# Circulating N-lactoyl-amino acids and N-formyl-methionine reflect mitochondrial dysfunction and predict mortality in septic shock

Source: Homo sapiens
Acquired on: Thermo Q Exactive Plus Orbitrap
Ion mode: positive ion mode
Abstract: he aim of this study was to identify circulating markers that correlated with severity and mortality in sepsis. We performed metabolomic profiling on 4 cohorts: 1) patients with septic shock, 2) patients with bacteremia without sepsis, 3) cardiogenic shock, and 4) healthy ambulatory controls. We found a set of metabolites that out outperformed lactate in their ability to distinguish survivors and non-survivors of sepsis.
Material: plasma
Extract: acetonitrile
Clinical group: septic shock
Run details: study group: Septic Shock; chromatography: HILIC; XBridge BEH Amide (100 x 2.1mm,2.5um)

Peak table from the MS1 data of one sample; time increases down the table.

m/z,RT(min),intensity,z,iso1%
115.050,5.00,7.1e5,-,-
160.034,5.00,6.8e5,-,-
254.111,5.00,2.4e5,-,-
100.076,5.00,2.3e5,-,-
677.128,5.00,2.2e5,-,-
230.152,5.00,1.6e5,-,-
289.071,5.00,1.1e5,-,-
290.139,5.00,1.1e5,-,-
212.092,5.00,9.0e4,-,-
82.065,5.00,5.9e4,-,-
116.029,5.02,1.1e6,-,-
138.053,5.02,9.2e5,-,-
116.112,5.02,7.3e5,-,-
433.236,5.02,4.9e5,-,-
116.089,5.02,4.5e5,-,-
95.060,5.02,3.6e5,-,-
350.117,5.02,2.2e5,-,-
568.087,5.02,1.4e5,-,-
228.086,5.02,1.3e5,-,-
322.157,5.02,9.3e4,-,-
349.114,5.02,8.6e4,-,-
92.037,5.02,6.3e4,-,-
175.108,5.04,8.1e5,-,-
917.906,5.04,5.7e5,1,28
227.064,5.04,4.2e5,-,-
158.092,5.04,3.5e5,-,-
319.150,5.04,2.7e5,-,-
106.065,5.04,2.5e5,-,-
189.087,5.04,2.1e5,-,-
205.119,5.04,2.0e5,-,-
574.095,5.04,1.8e5,-,-
242.042,5.04,1.6e5,-,-
136.037,5.04,1.2e5,-,-
933.878,5.04,1.1e5,-,-
71.072,5.04,9.2e4,-,-
137.071,5.06,8.4e5,-,-
314.091,5.06,3.3e5,-,-
503.293,5.06,3.3e5,-,-
140.068,5.06,3.0e5,-,-
307.065,5.06,2.7e5,-,-
116.755,5.06,2.5e5,-,-
98.060,5.06,2.4e5,-,-
574.305,5.06,2.1e5,-,-
102.055,5.06,1.7e5,-,-
413.123,5.06,1.4e5,-,-
591.314,5.06,1.4e5,-,-
294.155,5.06,1.1e5,-,-
330.098,5.06,1.1e5,-,-
160.042,5.06,1.1e5,-,-
87.055,5.06,6.5e4,-,-
486.187,5.08,9.6e5,1,26
395.156,5.08,7.9e5,-,-
174.124,5.08,7.1e5,-,-
157.097,5.08,4.7e5,-,-
145.097,5.08,3.8e5,-,-
123.044,5.08,3.5e5,-,-
249.096,5.08,3.5e5,-,-
187.071,5.08,3.4e5,-,-
74.096,5.08,3.1e5,-,-
245.150,5.08,3.1e5,-,-
227.083,5.08,3.0e5,-,-
371.122,5.08,2.9e5,-,-
230.113,5.08,2.7e5,-,-
221.042,5.08,2.2e5,-,-
481.782,5.08,1.9e5,-,-
287.656,5.08,1.9e5,2,44
643.379,5.08,1.3e5,-,-
164.128,5.08,1.1e5,-,-
215.060,5.08,9.2e4,-,-
225.068,5.08,7.4e4,-,-
201.098,5.10,1.0e6,1,13
174.087,5.10,5.9e5,-,-
459.267,5.10,4.5e5,-,-
486.142,5.10,3.4e5,1,29
287.021,5.10,3.4e5,-,-
91.054,5.10,2.6e5,-,-
648.335,5.10,2.3e5,-,-
177.087,5.10,2.3e5,-,-
606.351,5.10,2.1e5,-,-
359.135,5.10,2.0e5,-,-
567.277,5.10,1.9e5,-,-
650.377,5.10,1.4e5,-,-
388.133,5.10,1.4e5,-,-
413.096,5.10,1.2e5,-,-
246.091,5.12,1.0e6,-,-
261.088,5.12,6.3e5,-,-
150.077,5.12,5.4e5,-,-
126.066,5.12,4.6e5,-,-
86.060,5.12,3.9e5,-,-
111.092,5.12,3.7e5,-,-
519.104,5.12,3.6e5,-,-
437.254,5.12,3.4e5,-,-
217.093,5.12,3.4e5,-,-
110.084,5.12,3.2e5,-,-
280.104,5.12,3.0e5,-,-
178.086,5.12,2.6e5,-,-
232.052,5.12,2.5e5,-,-
99.044,5.12,2.4e5,-,-
243.095,5.12,2.2e5,-,-
115.392,5.12,2.0e5,-,-
116.756,5.12,1.8e5,-,-
584.339,5.12,1.7e5,-,-
169.058,5.12,1.7e5,-,-
155.081,5.12,1.6e5,-,-
109.076,5.12,1.4e5,-,-
203.034,5.12,1.0e5,-,-
103.050,5.12,9.2e4,-,-
218.114,5.14,9.3e5,-,-
161.128,5.14,7.3e5,-,-
89.042,5.14,6.6e5,-,-
147.076,5.14,6.5e5,-,-
201.087,5.14,5.5e5,-,-
239.106,5.14,5.1e5,-,-
158.067,5.14,4.5e5,-,-
415.241,5.14,4.4e5,-,-
300.130,5.14,4.2e5,-,-
221.113,5.14,3.6e5,-,-
168.077,5.14,3.4e5,-,-
186.076,5.14,3.4e5,-,-
114.055,5.14,3.3e5,-,-
144.065,5.14,2.7e5,-,-
159.076,5.14,2.6e5,-,-
319.107,5.14,2.6e5,-,-
126.055,5.14,2.5e5,-,-
275.081,5.14,2.3e5,-,-
772.209,5.14,2.2e5,-,-
119.049,5.14,1.7e5,-,-
283.116,5.14,1.6e5,-,-
220.118,5.14,1.5e5,-,-
133.032,5.14,1.1e5,-,-
96.044,5.14,1.0e5,-,-
113.071,5.14,1.0e5,-,-
203.085,5.14,9.1e4,-,-
288.040,5.14,8.8e4,-,-
150.086,5.14,8.1e4,-,-
209.107,5.14,6.9e4,-,-
195.121,5.14,6.8e4,-,-
161.092,5.16,6.9e5,-,-
115.050,5.16,6.3e5,-,-
203.063,5.16,6.1e5,-,-
123.055,5.16,5.9e5,-,-
162.076,5.16,5.9e5,-,-
163.060,5.16,5.1e5,-,-
209.063,5.16,4.9e5,-,-
130.050,5.16,4.5e5,-,-
203.114,5.16,4.3e5,-,-
133.061,5.16,3.6e5,-,-
393.228,5.16,3.5e5,-,-
150.058,5.16,3.4e5,-,-
365.105,5.16,3.0e5,-,-
238.074,5.16,3.0e5,-,-
169.080,5.16,2.7e5,-,-
111.055,5.16,2.6e5,-,-
120.081,5.16,2.2e5,-,-
895.924,5.16,1.8e5,-,-
194.048,5.16,1.7e5,-,-
386.608,5.16,1.6e5,-,-
337.142,5.16,1.5e5,-,-
185.103,5.16,1.4e5,-,-
208.971,5.16,1.2e5,-,-
217.118,5.16,1.1e5,-,-
187.079,5.16,1.0e5,-,-
184.133,5.16,9.0e4,-,-
100.039,5.16,7.0e4,-,-
758.568,5.16,6.7e4,-,-
128.107,5.16,6.5e4,-,-
279.159,5.16,5.8e4,-,-
145.049,5.18,8.1e5,-,-
151.070,5.18,6.9e5,-,-
312.111,5.18,5.9e5,-,-
97.028,5.18,5.1e5,-,-
317.056,5.18,4.9e5,1,15
127.039,5.18,4.5e5,-,-
318.131,5.18,4.4e5,-,-
168.096,5.18,4.3e5,-,-
102.045,5.18,3.9e5,-,-
174.113,5.18,3.8e5,-,-
246.145,5.18,3.2e5,-,-
109.029,5.18,1.8e5,-,-
133.059,5.18,1.8e5,-,-
160.060,5.18,1.1e5,-,-
392.166,5.18,8.8e4,-,-
89.035,5.18,8.3e4,-,-
184.091,5.18,7.6e4,-,-
169.054,5.18,6.8e4,-,-
463.157,5.20,2.6e5,-,-
339.038,5.20,1.6e5,-,-
207.066,5.20,1.3e5,-,-
196.082,5.20,1.2e5,-,-
178.071,5.20,1.1e5,-,-
291.119,5.20,9.2e4,-,-
269.074,5.20,9.1e4,-,-
132.066,5.21,9.2e5,-,-
148.097,5.21,7.7e5,-,-
369.129,5.21,6.8e5,-,-
209.065,5.21,6.4e5,-,-
138.091,5.21,6.0e5,-,-
80.049,5.21,4.8e5,-,-
254.088,5.21,3.8e5,-,-
120.066,5.21,3.7e5,-,-
